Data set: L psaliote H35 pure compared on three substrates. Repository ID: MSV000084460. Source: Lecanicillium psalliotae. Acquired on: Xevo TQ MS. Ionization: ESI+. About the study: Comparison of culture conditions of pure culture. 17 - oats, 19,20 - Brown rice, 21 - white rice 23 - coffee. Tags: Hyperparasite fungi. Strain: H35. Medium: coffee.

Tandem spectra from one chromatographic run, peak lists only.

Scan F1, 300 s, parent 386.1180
269.1605:0.45 276.1222:0.25 280.0998:0.25 297.1633:0.27 326.1440:0.24 328.1063:0.24 343.1492:0.27 344.0980:0.33 345.1480:0.32 345.2022:1.00 359.1356:0.26 360.1260:0.26 367.1551:0.25 368.1297:0.27 369.1117:0.39 369.1659:0.24 370.1098:0.25 370.1342:0.43 370.1700:0.24 371.1397:0.39

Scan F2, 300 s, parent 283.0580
211.0969:0.60 216.0986:0.60 226.0780:0.39 227.0878:0.42 229.0992:0.73 238.0846:0.56 238.1308:0.51 240.1110:0.48 241.0751:0.51 241.0994:0.38 241.1259:0.37 242.0806:0.75 242.1085:0.39 243.0642:0.38 254.1127:0.64 255.0896:1.00 255.1087:0.38 256.0910:0.69 264.1039:0.56 265.0932:0.92 265.1221:0.39 266.0845:0.43 266.1061:0.38 267.0838:0.78 267.1085:0.63 268.0934:0.69 269.1194:0.73 283.0604:0.78

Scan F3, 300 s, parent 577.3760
255.0924:0.39 284.1236:0.50 306.1698:0.37 426.1624:0.42 481.0706:0.60 484.2086:0.36 496.1931:0.46 533.1910:0.52 544.2062:0.41 545.3244:0.68 546.2119:0.37 546.3311:0.64 548.2340:0.43 550.2363:0.49 558.1938:0.46 558.2186:0.48 559.2162:0.75 560.2054:0.54 560.2425:0.48 561.1570:0.37 561.2076:1.00 561.3061:0.54 562.1935:0.38

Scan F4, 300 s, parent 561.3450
251.1747:0.56 266.1204:0.76 304.1175:0.68 414.1830:0.57 429.1746:0.66 432.1835:0.56 448.2404:0.64 472.2006:0.79 517.2335:0.65 518.2280:0.55 543.1681:0.53 543.2115:0.63 544.2656:0.55 545.2264:0.88 545.2656:0.54 546.1656:0.71 546.2148:1.00 547.1885:0.73

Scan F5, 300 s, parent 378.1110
266.0790:0.64 308.0989:0.49 310.1074:0.45 311.0996:0.42 319.0973:0.40 321.1275:0.46 333.1497:0.57 335.1358:0.48 336.0962:0.41 336.1548:0.83 337.1071:0.52 339.0814:0.67 344.1440:0.48 350.1038:0.44 360.1222:1.00 360.1796:0.43 361.1133:0.66 361.1535:0.58 362.1048:0.46 362.1466:0.83 363.1352:0.43

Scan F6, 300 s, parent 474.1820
180.1388:0.23 414.1698:0.11 417.1761:0.16 427.1474:0.09 430.1198:0.10 431.1673:0.10 433.1895:0.10 444.1595:0.11 446.1638:0.10 450.2019:0.58 456.2079:0.13 457.1613:0.13 457.2133:0.09 458.1669:0.26 459.1500:0.10 459.1981:0.09 460.1802:0.12 474.1830:1.00

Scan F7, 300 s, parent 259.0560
188.0660:0.54 188.0772:0.47 202.1143:0.39 212.1035:0.48 215.0894:0.58 216.0678:0.55 216.1053:0.40 217.0705:0.54 217.0996:0.56 230.0786:0.46 230.1205:0.59 231.0828:0.53 231.1465:0.48 232.0997:0.40 233.0858:0.67 234.0846:1.00 234.1199:0.47 235.0758:0.42 240.0666:0.74 240.0988:0.92 242.0816:0.84 242.1114:0.64 243.1121:0.69 245.1329:0.63

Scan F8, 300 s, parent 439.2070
190.0852:0.61 191.0991:0.20 246.1491:0.89 247.1568:0.16 306.1790:1.00 310.1050:0.16 393.2201:0.37 397.1317:0.16 412.1680:0.20 421.1710:0.18 421.2133:0.17 422.1437:0.25 423.1254:0.17 423.1548:0.21 423.2291:0.19 424.1710:0.23

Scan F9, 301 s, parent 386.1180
242.1109:0.50 250.0931:0.51 255.0768:0.57 303.0974:0.52 327.1325:0.57 342.1873:0.52 343.1090:0.49 344.1344:0.72 345.1148:0.68 345.2016:0.64 361.2115:0.64 369.1266:0.74 370.1374:1.00 371.1360:0.56 372.1236:0.64

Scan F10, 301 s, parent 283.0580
203.0929:0.36 213.0834:0.34 216.1026:0.96 217.1028:0.32 226.1109:0.43 238.1982:0.37 239.0960:0.36 240.0707:0.37 240.1026:1.00 241.0449:0.38 241.0868:0.56 242.0856:0.60 242.1187:0.53 243.0644:0.32 243.0872:0.44 254.1144:0.60 256.1065:0.52 256.1302:0.34 257.1203:0.33 265.1065:0.38 265.1277:0.32 266.0706:0.33 266.0881:0.85 266.1199:0.41 267.0598:0.33 268.0697:0.40 268.1009:0.86 269.0945:0.40

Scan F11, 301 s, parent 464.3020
238.1419:0.13 305.2201:0.16 333.2130:0.03 351.2259:1.00 352.2292:0.17 353.2269:0.04 439.2231:0.08

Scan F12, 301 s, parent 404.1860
268.0943:0.07 273.1217:0.12 308.1572:0.09 322.1151:0.08 348.1282:0.07 348.1671:0.08 361.1495:0.09 362.1706:0.08 364.1113:0.07 377.2063:0.23 385.1397:0.09 386.1389:0.10 387.1371:0.08 388.1209:0.09 388.1573:0.13 389.1464:0.09 389.1666:0.11 404.1806:1.00
